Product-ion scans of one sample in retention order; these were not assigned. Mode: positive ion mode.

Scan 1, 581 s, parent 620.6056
    135.046 = 27
    157.100 = 23
    158.962 = 28
    177.104 = 28
    177.171 = 23
    226.947 = 88
    254.216 = 23
    265.146 = 31
    306.315 = 24
    336.912 = 24
    353.264 = 22
    385.116 = 27
    413.245 = 25
    429.191 = 22
    457.278 = 27
    472.126 = 33
    483.272 = 36
    508.612 = 29
    511.404 = 25
    557.839 = 30
    572.769 = 28
    576.739 = 25
    577.714 = 24
    579.403 = 25
    584.373 = 23
    601.573 = 28
    604.862 = 25
    609.914 = 26
    617.422 = 38
    617.498 = 26
    617.940 = 62
    618.421 = 100
    618.539 = 27

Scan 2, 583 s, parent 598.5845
    133.082 = 42
    150.097 = 52
    183.216 = 54
    205.086 = 43
    210.187 = 43
    211.109 = 47
    226.950 = 87
    228.954 = 57
    233.153 = 48
    247.133 = 62
    261.909 = 51
    264.139 = 69
    294.937 = 83
    362.921 = 44
    385.215 = 52
    392.856 = 49
    419.295 = 47
    423.306 = 43
    424.901 = 55
    430.910 = 68
    461.300 = 51
    462.258 = 46
    499.839 = 44
    501.688 = 44
    526.250 = 43
    529.812 = 49
    534.498 = 54
    552.764 = 44
    557.068 = 65
    563.385 = 56
    571.283 = 48
    587.400 = 58
    588.841 = 47
    589.363 = 43
    595.917 = 81
    596.412 = 100

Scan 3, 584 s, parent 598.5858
    95.060 = 41
    121.102 = 39
    132.906 = 46
    149.131 = 41
    158.964 = 75
    159.115 = 43
    216.194 = 49
    216.918 = 38
    226.949 = 100
    227.953 = 38
    235.131 = 39
    243.182 = 51
    254.128 = 51
    263.124 = 43
    281.141 = 48
    306.890 = 37
    336.255 = 48
    353.246 = 39
    356.932 = 38
    362.925 = 39
    380.785 = 43
    427.296 = 38
    430.909 = 88
    461.262 = 54
    492.883 = 48
    494.581 = 49
    557.135 = 39
    563.864 = 53
    569.373 = 44
    580.924 = 40
    587.408 = 77
    587.894 = 46
    595.458 = 48
    595.720 = 38
    595.916 = 77
    596.412 = 96

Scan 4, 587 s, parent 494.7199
    140.071 = 10
    219.165 = 9
    226.950 = 100
    228.764 = 12
    240.204 = 11
    242.269 = 9
    248.934 = 14
    270.307 = 9
    271.224 = 10
    275.046 = 9
    288.919 = 13
    311.909 = 9
    316.800 = 10
    321.104 = 11
    340.075 = 10
    342.730 = 9
    349.893 = 15
    356.906 = 9
    357.143 = 21
    362.926 = 15
    365.263 = 10
    381.295 = 19
    385.230 = 10
    387.877 = 9
    424.887 = 9
    429.235 = 9
    453.788 = 11
    455.831 = 9
    470.954 = 11
    473.783 = 9
    475.296 = 9
    478.747 = 9
    492.546 = 22
    492.998 = 11

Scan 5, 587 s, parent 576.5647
    138.125 = 58
    159.969 = 77
    200.945 = 73
    226.951 = 77
    242.093 = 56
    250.891 = 66
    263.132 = 84
    270.196 = 70
    285.303 = 59
    297.245 = 63
    301.197 = 63
    306.884 = 41
    307.206 = 55
    308.900 = 64
    311.919 = 63
    329.168 = 83
    352.265 = 59
    364.863 = 66
    413.280 = 81
    427.303 = 56
    439.213 = 63
    439.253 = 95
    442.865 = 55
    465.300 = 52
    478.295 = 67
    522.348 = 78
    565.900 = 56
    572.843 = 69
    573.379 = 100
    573.904 = 56
    574.405 = 77
    574.555 = 56

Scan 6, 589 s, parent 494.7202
    154.957 = 10
    158.961 = 33
    180.086 = 13
    208.258 = 14
    213.126 = 10
    218.913 = 10
    220.100 = 10
    221.123 = 13
    226.948 = 100
    242.288 = 13
    259.155 = 10
    270.312 = 10
    283.893 = 11
    284.860 = 14
    288.918 = 59
    288.976 = 14
    290.945 = 15
    291.978 = 10
    294.937 = 11
    326.221 = 11
    326.970 = 10
    362.924 = 56
    381.795 = 17
    398.275 = 11
    403.795 = 11
    417.723 = 13
    419.731 = 12
    424.887 = 10
    453.785 = 13
    455.046 = 12
    455.190 = 10
    455.339 = 11
    456.159 = 10
    471.988 = 10
    475.792 = 12
    492.564 = 15

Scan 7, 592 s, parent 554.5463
    109.099 = 91
    135.048 = 93
    158.959 = 96
    184.883 = 100
    215.139 = 76
    244.938 = 68
    254.039 = 89
    282.902 = 82
    341.796 = 72
    404.900 = 68
    420.890 = 65
    440.885 = 80
    466.883 = 82
    483.744 = 82
    535.924 = 89
    539.325 = 70
    551.596 = 93
    552.031 = 96
    552.330 = 72
    552.400 = 82
    552.630 = 65

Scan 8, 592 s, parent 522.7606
    183.144 = 49
    184.888 = 49
    203.913 = 59
    246.149 = 55
    255.281 = 63
    270.308 = 100
    271.316 = 49
    311.257 = 63
    320.862 = 56
    322.869 = 69
    332.979 = 52
    333.851 = 54
    356.906 = 62
    371.161 = 56
    383.193 = 76
    388.849 = 73
    394.318 = 52
    397.319 = 72
    465.237 = 49
    471.474 = 54
    518.821 = 52
    519.512 = 58
    519.846 = 63
    520.350 = 55

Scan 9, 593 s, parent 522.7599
    184.884 = 42
    218.924 = 57
    226.947 = 67
    254.864 = 34
    270.318 = 80
    318.865 = 40
    320.862 = 100
    321.865 = 46
    339.294 = 40
    388.845 = 58
    388.925 = 39
    393.408 = 35
    463.358 = 43
    466.275 = 40
    475.896 = 51
    476.204 = 42
    489.816 = 48
    518.956 = 34
    520.417 = 49
    520.522 = 48
    520.586 = 49

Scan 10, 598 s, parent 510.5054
    150.049 = 15
    163.073 = 15
    219.036 = 17
    226.948 = 29
    254.134 = 15
    275.162 = 16
    278.131 = 19
    294.934 = 22
    306.890 = 38
    308.887 = 20
    315.908 = 17
    336.251 = 16
    359.161 = 20
    362.920 = 14
    366.245 = 13
    375.897 = 17
    376.875 = 14
    385.838 = 19
    441.292 = 26
    442.874 = 21
    444.865 = 18
    453.789 = 23
    473.342 = 15
    474.304 = 15
    487.831 = 17
    495.723 = 15
    499.012 = 23
    499.368 = 23
    499.554 = 15
    500.351 = 15
    507.734 = 17
    508.279 = 15
    508.480 = 16
    508.542 = 31
    508.579 = 100
    508.872 = 21

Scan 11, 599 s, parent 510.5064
    158.966 = 34
    221.135 = 43
    226.952 = 37
    232.136 = 44
    242.920 = 34
    256.257 = 38
    277.133 = 34
    294.941 = 33
    306.888 = 63
    308.886 = 37
    342.812 = 36
    356.905 = 39
    371.167 = 32
    374.877 = 34
    397.306 = 31
    440.224 = 30
    441.293 = 40
    442.877 = 57
    443.848 = 29
    443.894 = 31
    445.329 = 37
    449.269 = 37
    453.788 = 32
    483.349 = 30
    499.355 = 59
    499.849 = 67
    502.312 = 30
    507.307 = 39
    507.362 = 30
    507.795 = 39
    507.873 = 34
    508.293 = 30
    508.575 = 100
    508.711 = 32

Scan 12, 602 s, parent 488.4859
    184.882 = 42
    207.140 = 32
    220.930 = 31
    226.949 = 40
    240.924 = 33
    248.047 = 41
    277.180 = 33
    284.165 = 31
    287.756 = 38
    288.912 = 42
    297.311 = 34
    308.936 = 34
    336.836 = 37
    351.199 = 33
    358.166 = 34
    362.922 = 34
    373.314 = 34
    376.884 = 33
    409.184 = 35
    421.780 = 31
    424.831 = 34
    424.884 = 52
    471.806 = 31
    477.331 = 41
    477.833 = 37
    485.335 = 48
    485.904 = 35
    486.352 = 100

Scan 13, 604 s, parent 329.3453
    125.097 = 58
    163.903 = 42
    169.062 = 44
    172.984 = 48
    187.874 = 55
    201.858 = 43
    205.197 = 44
    215.198 = 44
    250.008 = 39
    263.109 = 41
    265.769 = 39
    285.281 = 41
    285.816 = 45
    285.883 = 39
    286.286 = 100
    287.180 = 53
    303.889 = 40
    310.811 = 43
    321.345 = 59
    326.701 = 42
    327.187 = 56

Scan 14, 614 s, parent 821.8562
    171.102 = 12
    226.950 = 100
    227.960 = 13
    270.986 = 13
    305.171 = 13
    336.923 = 13
    362.928 = 12
    397.312 = 12
    406.838 = 14
    407.320 = 13
    462.529 = 15
    473.911 = 14
    492.906 = 13
    499.917 = 13
    524.614 = 13
    526.425 = 12
    550.864 = 13
    552.841 = 13
    597.272 = 12
    616.506 = 14
    640.757 = 13
    647.915 = 12
    658.409 = 12
    660.847 = 14
    662.783 = 15
    663.839 = 14
    666.837 = 15
    687.419 = 13
    716.790 = 22
    747.762 = 12
    750.573 = 12
    797.546 = 12
    805.011 = 13
    809.065 = 12
    818.668 = 15
    819.207 = 12

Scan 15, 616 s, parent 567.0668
    89.021 = 9
    98.024 = 9
    137.093 = 8
    145.095 = 8
    146.966 = 9
    158.962 = 23
    184.888 = 10
    216.926 = 10
    217.085 = 7
    218.795 = 7
    225.768 = 8
    226.949 = 100
    228.949 = 7
    233.038 = 9
    270.992 = 9
    294.938 = 30
    296.944 = 8
    315.099 = 9
    360.279 = 9
    362.924 = 77
    363.918 = 8
    364.899 = 7
    430.325 = 9
    430.913 = 54
    430.974 = 8
    434.821 = 7
    469.303 = 7
    496.308 = 10
    497.293 = 7
    497.382 = 8
    503.312 = 9
    521.404 = 9
    524.818 = 8
    532.859 = 9
    563.429 = 9
    564.606 = 12

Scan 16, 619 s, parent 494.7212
    158.964 = 16
    172.153 = 7
    214.224 = 6
    226.950 = 100
    242.285 = 10
    247.137 = 6
    268.303 = 8
    271.320 = 7
    277.171 = 6
    288.918 = 18
    292.920 = 6
    321.388 = 9
    329.007 = 7
    331.195 = 6
    348.311 = 7
    362.927 = 23
    380.879 = 6
    381.297 = 10
    382.306 = 6
    403.736 = 7
    414.274 = 7
    430.916 = 13
    432.273 = 8
    435.283 = 6
    445.427 = 6
    451.365 = 6
    453.690 = 6
    453.781 = 24
    454.782 = 7
    471.790 = 6
    473.261 = 6
    477.053 = 6
    489.811 = 9
    492.547 = 8
    493.215 = 6

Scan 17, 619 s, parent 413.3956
    119.041 = 39
    124.948 = 46
    157.075 = 41
    172.113 = 37
    190.898 = 34
    199.018 = 41
    226.942 = 34
    297.278 = 36
    300.098 = 36
    301.138 = 28
    302.139 = 76
    310.815 = 34
    324.937 = 48
    344.758 = 38
    344.935 = 39
    353.022 = 43
    371.164 = 100
    373.265 = 45
    410.468 = 55
    411.304 = 59
    411.352 = 71
    411.467 = 39

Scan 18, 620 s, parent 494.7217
    158.961 = 11
    226.949 = 100
    227.955 = 7
    239.231 = 8
    242.289 = 8
    270.322 = 8
    271.280 = 7
    271.316 = 13
    294.940 = 13
    314.844 = 7
    314.915 = 9
    340.329 = 9
    358.154 = 7
    362.923 = 27
    378.825 = 7
    388.842 = 7
    396.719 = 7
    408.785 = 11
    416.503 = 8
    424.900 = 20
    430.914 = 9
    460.428 = 8
    469.802 = 8
    469.936 = 7
    471.790 = 10
    491.522 = 7
    492.550 = 8

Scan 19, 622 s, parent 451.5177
    147.080 = 33
    206.904 = 29
    221.217 = 39
    226.949 = 100
    255.171 = 44
    259.022 = 22
    317.902 = 29
    337.810 = 32
    340.273 = 30
    343.069 = 29
    345.369 = 32
    370.810 = 32
    371.158 = 29
    372.176 = 29
    381.302 = 52
    384.790 = 44
    391.278 = 31
    403.306 = 34
    413.263 = 98
    414.105 = 36
    414.268 = 75
    429.366 = 32
    435.421 = 32
    448.289 = 62
    449.194 = 56
    449.314 = 34
    449.362 = 26

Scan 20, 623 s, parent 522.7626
    113.136 = 36
    158.961 = 42
    184.890 = 49
    252.874 = 34
    270.315 = 66
    320.864 = 98
    330.842 = 52
    356.015 = 46
    357.146 = 39
    358.241 = 39
    362.928 = 35
    384.288 = 35
    388.846 = 50
    389.858 = 33
    410.836 = 35
    413.268 = 34
    418.248 = 35
    424.068 = 33
    451.374 = 53
    452.210 = 37
    452.377 = 100
    456.315 = 35
    456.845 = 45
    474.265 = 32
    474.742 = 40
    478.426 = 36
    479.044 = 35
    481.347 = 40
    488.329 = 44
    502.419 = 44
    507.495 = 33
    511.597 = 34
    519.329 = 39
    520.581 = 79
    520.644 = 33
    521.233 = 36

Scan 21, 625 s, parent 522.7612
    184.886 = 100
    194.190 = 54
    208.201 = 49
    226.962 = 60
    227.956 = 48
    252.869 = 49
    262.928 = 52
    270.320 = 90
    320.864 = 79
    352.793 = 43
    385.198 = 54
    388.847 = 46
    395.413 = 57
    412.793 = 52
    428.824 = 58
    429.286 = 64
    439.928 = 44
    441.754 = 60
    456.837 = 89
    477.095 = 48
    488.320 = 49
    492.529 = 60
    519.478 = 62
    520.490 = 49
    520.580 = 32

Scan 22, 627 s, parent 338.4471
    95.081 = 23
    95.879 = 34
    97.061 = 30
    100.070 = 24
    111.117 = 30
    114.086 = 34
    115.092 = 25
    125.050 = 27
    139.072 = 32
    147.106 = 23
    149.132 = 49
    153.161 = 24
    158.956 = 24
    163.144 = 35
    167.195 = 24
    181.159 = 45
    184.168 = 28
    185.168 = 25
    191.178 = 38
    193.195 = 34
    198.180 = 21
    212.195 = 58
    223.197 = 23
    226.210 = 46
    226.950 = 34
    252.240 = 26
    254.286 = 23
    265.250 = 28
    296.289 = 24
    303.302 = 100
    304.303 = 36
    310.737 = 27
    313.881 = 27
    321.314 = 72
    322.319 = 21

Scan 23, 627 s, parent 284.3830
    117.960 = 80
    119.069 = 69
    164.147 = 100
    185.072 = 69
    186.178 = 80
    197.977 = 83
    202.016 = 98
    222.855 = 78
    243.914 = 69
    259.124 = 81
    266.282 = 57
    270.917 = 80

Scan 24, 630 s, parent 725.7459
    158.961 = 18
    183.017 = 17
    183.066 = 25
    185.083 = 25
    211.202 = 17
    226.948 = 77
    242.933 = 20
    252.876 = 18
    275.268 = 23
    285.242 = 31
    288.929 = 20
    311.193 = 26
    313.282 = 25
    353.882 = 20
    392.285 = 17
    430.917 = 19
    451.229 = 21
    469.275 = 74
    470.277 = 39
    471.288 = 21
    478.662 = 23
    483.332 = 22
    497.302 = 100
    498.314 = 40
    519.125 = 20
    524.654 = 18
    524.824 = 25
    588.562 = 17
    588.766 = 17
    592.591 = 18
    592.810 = 42
    667.370 = 19
    667.724 = 21
    685.438 = 31
    686.443 = 36
    723.545 = 19

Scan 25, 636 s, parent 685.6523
    53.024 = 33
    106.950 = 29
    118.915 = 28
    138.046 = 25
    138.102 = 32
    158.960 = 30
    162.068 = 29
    198.984 = 33
    226.950 = 100
    235.124 = 26
    242.920 = 27
    251.890 = 28
    259.018 = 26
    265.980 = 30
    277.206 = 26
    344.779 = 25
    362.925 = 46
    402.840 = 26
    403.180 = 29
    427.342 = 26
    430.916 = 29
    431.962 = 29
    499.702 = 27
    512.935 = 29
    516.784 = 26
    546.294 = 26
    550.750 = 27
    551.755 = 45
    568.296 = 26
    569.373 = 28
    619.750 = 26
    622.205 = 32
    622.280 = 29
    622.389 = 26
    639.909 = 30
    685.647 = 28

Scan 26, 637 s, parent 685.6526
    94.912 = 22
    173.154 = 22
    184.893 = 21
    205.077 = 20
    226.947 = 100
    243.933 = 23
    278.204 = 22
    301.208 = 26
    320.862 = 20
    346.799 = 22
    353.896 = 20
    362.924 = 30
    369.739 = 23
    391.248 = 22
    420.877 = 24
    430.905 = 38
    469.802 = 22
    474.317 = 23
    498.906 = 29
    522.617 = 24
    528.356 = 21
    539.019 = 22
    546.163 = 23
    566.289 = 23
    568.703 = 21
    570.864 = 21
    582.430 = 22
    608.875 = 21
    629.603 = 32
    646.070 = 22
    650.139 = 23
    664.456 = 22
    681.610 = 22
    683.340 = 27
    683.435 = 29
    685.660 = 27

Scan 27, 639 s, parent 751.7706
    158.964 = 6
    174.944 = 6
    226.948 = 35
    227.964 = 7
    243.097 = 6
    320.670 = 6
    345.903 = 6
    362.927 = 16
    386.264 = 6
    430.912 = 14
    469.277 = 16
    470.278 = 10
    488.970 = 7
    494.585 = 8
    495.577 = 6
    497.295 = 10
    498.312 = 12
    523.317 = 6
    585.388 = 8
    607.410 = 7
    611.448 = 7
    615.338 = 7
    634.141 = 8
    634.896 = 7
    651.093 = 7
    685.430 = 37
    686.437 = 14
    696.739 = 9
    707.688 = 6
    709.380 = 100
    710.380 = 34
    711.377 = 61
    712.382 = 18
    713.388 = 24
    747.848 = 9
    749.502 = 8

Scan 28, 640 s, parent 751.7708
    201.069 = 14
    203.044 = 12
    216.914 = 13
    226.950 = 29
    259.098 = 13
    301.250 = 15
    317.031 = 14
    339.296 = 12
    353.271 = 12
    361.216 = 12
    408.818 = 15
    424.310 = 12
    441.281 = 12
    456.822 = 13
    468.949 = 22
    469.283 = 31
    497.308 = 19
    541.855 = 13
    545.805 = 12
    589.421 = 13
    637.293 = 15
    646.566 = 13
    685.434 = 66
    687.477 = 15
    695.341 = 12
    703.296 = 13
    709.378 = 100
    709.607 = 13
    710.381 = 52
    711.380 = 92
    712.376 = 29
    713.373 = 17
    722.505 = 17
    748.576 = 12
    749.506 = 34
    749.669 = 12

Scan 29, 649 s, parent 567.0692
    133.094 = 7
    147.077 = 8
    158.962 = 46
    184.890 = 8
    205.077 = 6
    226.949 = 100
    227.954 = 11
    242.927 = 7
    246.129 = 9
    251.151 = 6
    263.134 = 8
    263.286 = 7
    268.296 = 8
    294.939 = 26
    295.936 = 8
    312.803 = 7
    342.167 = 7
    345.267 = 8
    360.883 = 8
    362.924 = 58
    362.977 = 6
    363.936 = 7
    372.161 = 10
    429.289 = 7
    430.387 = 6
    430.916 = 37
    431.837 = 6
    431.917 = 11
    434.903 = 7
    466.250 = 6
    498.905 = 9
    516.330 = 6
    525.291 = 7
    525.328 = 7
    547.857 = 8
    565.485 = 7

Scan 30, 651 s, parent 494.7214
    135.050 = 6
    158.964 = 8
    167.028 = 4
    176.107 = 4
    185.129 = 4
    220.939 = 5
    226.951 = 100
    242.213 = 8
    245.262 = 4
    270.239 = 19
    270.307 = 6
    271.244 = 5
    295.259 = 5
    321.276 = 4
    362.926 = 20
    378.870 = 7
    379.317 = 4
    402.892 = 4
    417.309 = 5
    425.775 = 4
    430.911 = 8
    451.788 = 8
    453.780 = 9
    454.782 = 8
    461.386 = 4
    465.776 = 4
    469.816 = 8
    473.802 = 5
    492.399 = 35
    493.033 = 6
    493.221 = 5

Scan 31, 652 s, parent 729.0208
    158.961 = 1
    226.946 = 2
    592.810 = 1
    685.436 = 100
    686.439 = 50
    687.441 = 11
    688.449 = 3
    725.508 = 1

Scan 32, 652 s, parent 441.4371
    134.099 = 37
    155.935 = 37
    158.015 = 44
    221.948 = 50
    238.909 = 35
    306.894 = 33
    307.152 = 33
    315.161 = 76
    316.154 = 49
    332.860 = 33
    345.157 = 42
    353.183 = 40
    371.166 = 32
    373.166 = 54
    374.959 = 35
    380.705 = 42
    380.961 = 38
    381.711 = 42
    389.718 = 50
    390.203 = 95
    390.703 = 38
    438.514 = 74
    439.293 = 100
    439.338 = 36
    439.515 = 32

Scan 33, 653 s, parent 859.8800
    201.138 = 7
    216.915 = 8
    226.950 = 26
    242.922 = 8
    252.875 = 9
    273.950 = 9
    294.942 = 9
    308.895 = 7
    320.872 = 11
    331.126 = 8
    362.925 = 9
    379.924 = 7
    380.821 = 7
    388.860 = 9
    398.225 = 7
    399.314 = 8
    411.900 = 8
    439.285 = 14
    441.298 = 100
    442.302 = 37
    442.340 = 13
    443.307 = 13
    482.323 = 13
    522.592 = 7
    524.828 = 10
    539.271 = 10
    566.890 = 7
    583.263 = 8
    585.265 = 9
    685.450 = 10
    686.406 = 8
    687.459 = 7
    725.523 = 9
    792.602 = 7
    834.332 = 9
    837.797 = 7

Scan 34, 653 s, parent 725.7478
    226.950 = 1
    592.818 = 1
    685.438 = 100
    686.440 = 50
    687.444 = 11
    688.450 = 1

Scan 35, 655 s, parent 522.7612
    152.927 = 46
    161.084 = 53
    167.905 = 49
    184.931 = 94
    185.921 = 44
    208.073 = 42
    227.002 = 51
    252.927 = 51
    271.033 = 36
    295.007 = 36
    313.292 = 56
    320.934 = 78
    327.763 = 37
    330.919 = 32
    331.920 = 42
    344.117 = 55
    347.122 = 37
    350.341 = 43
    367.758 = 37
    368.159 = 47
    388.940 = 100
    426.240 = 46
    432.005 = 39
    458.982 = 40
    460.320 = 32
    462.511 = 37
    466.127 = 42
    504.600 = 42
    519.454 = 53
    520.578 = 41
    520.670 = 75
    520.700 = 66

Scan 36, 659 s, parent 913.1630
    158.097 = 11
    158.966 = 8
    226.948 = 51
    227.960 = 10
    228.957 = 9
    249.152 = 8
    250.108 = 8
    320.862 = 8
    354.376 = 9
    362.921 = 9
    377.243 = 7
    416.768 = 10
    441.198 = 8
    446.313 = 8
    448.788 = 8
    456.739 = 7
    482.357 = 10
    492.409 = 15
    492.554 = 8
    494.563 = 100
    495.566 = 49
    496.573 = 9
    503.254 = 10
    543.274 = 8
    565.944 = 8
    584.854 = 9
    608.883 = 12
    621.317 = 8
    652.689 = 10
    660.333 = 8
    726.196 = 8
    745.856 = 8
    777.533 = 7
    897.387 = 8
    909.641 = 8
    910.714 = 9

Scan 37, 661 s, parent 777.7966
    94.973 = 19
    113.117 = 24
    118.144 = 29
    158.980 = 41
    221.145 = 25
    226.930 = 25
    283.235 = 20
    302.155 = 19
    321.901 = 22
    331.231 = 19
    362.297 = 19
    362.970 = 18
    388.823 = 28
    404.965 = 27
    421.946 = 18
    430.968 = 20
    441.350 = 41
    447.945 = 22
    473.893 = 22
    497.361 = 100
    509.895 = 18
    521.363 = 29
    526.373 = 19
    568.971 = 18
    569.450 = 21
    584.948 = 19
    619.160 = 19
    627.005 = 19
    646.902 = 18
    679.613 = 19
    682.512 = 20
    734.713 = 20
    767.897 = 19
    770.928 = 18
    775.511 = 19
    775.966 = 38

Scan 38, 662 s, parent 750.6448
    122.934 = 9
    158.979 = 24
    226.973 = 18
    243.967 = 11
    283.999 = 8
    295.867 = 9
    332.224 = 10
    333.201 = 9
    333.292 = 8
    352.869 = 9
    362.967 = 16
    377.204 = 9
    424.911 = 11
    441.344 = 13
    443.352 = 9
    469.338 = 11
    510.867 = 8
    528.096 = 8
    542.991 = 8
    557.243 = 12
    596.481 = 8
    631.504 = 8
    649.938 = 8
    660.857 = 8
    664.413 = 8
    685.500 = 16
    686.509 = 9
    687.523 = 8
    709.461 = 100
    710.466 = 34
    711.462 = 33
    712.465 = 29
    712.563 = 9
    740.773 = 10
    746.925 = 8
    747.920 = 11

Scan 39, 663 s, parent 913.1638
    226.997 = 9
    233.224 = 6
    295.000 = 6
    363.002 = 5
    408.692 = 5
    416.097 = 6
    434.955 = 5
    441.390 = 5
    454.133 = 6
    465.542 = 5
    470.935 = 5
    492.667 = 6
    493.700 = 6
    494.674 = 100
    495.678 = 51
    495.816 = 5
    502.598 = 5
    503.835 = 5
    507.232 = 5
    507.270 = 7
    511.018 = 7
    536.416 = 5
    645.592 = 5
    657.394 = 6
    771.019 = 6
    772.020 = 5
    776.983 = 6
    777.283 = 5
    777.725 = 26
    777.955 = 6
    778.727 = 7
    841.707 = 7
    897.802 = 6
    909.842 = 8
    910.857 = 5
    911.037 = 5

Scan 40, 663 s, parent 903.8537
    158.998 = 17
    227.000 = 100
    229.005 = 9
    269.926 = 8
    277.232 = 9
    288.327 = 8
    295.002 = 21
    318.944 = 10
    363.009 = 20
    392.076 = 9
    406.939 = 9
    431.007 = 14
    459.314 = 8
    460.323 = 18
    499.016 = 14
    515.387 = 12
    519.345 = 9
    520.367 = 10
    546.383 = 10
    547.395 = 8
    548.388 = 10
    567.009 = 16
    575.395 = 8
    601.814 = 8
    608.429 = 9
    623.417 = 8
    635.030 = 21
    648.661 = 9
    695.099 = 9
    703.017 = 42
    705.043 = 9
    771.026 = 21
    834.814 = 9
    852.721 = 10
    886.754 = 9
    903.849 = 9

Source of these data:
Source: Cyanobacteria
Instrument: maXis
Preparation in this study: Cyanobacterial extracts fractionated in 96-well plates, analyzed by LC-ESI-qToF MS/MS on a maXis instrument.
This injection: method: LC-ESI-qToF MS/MS, maXis
Dataset: Cyanobacteria
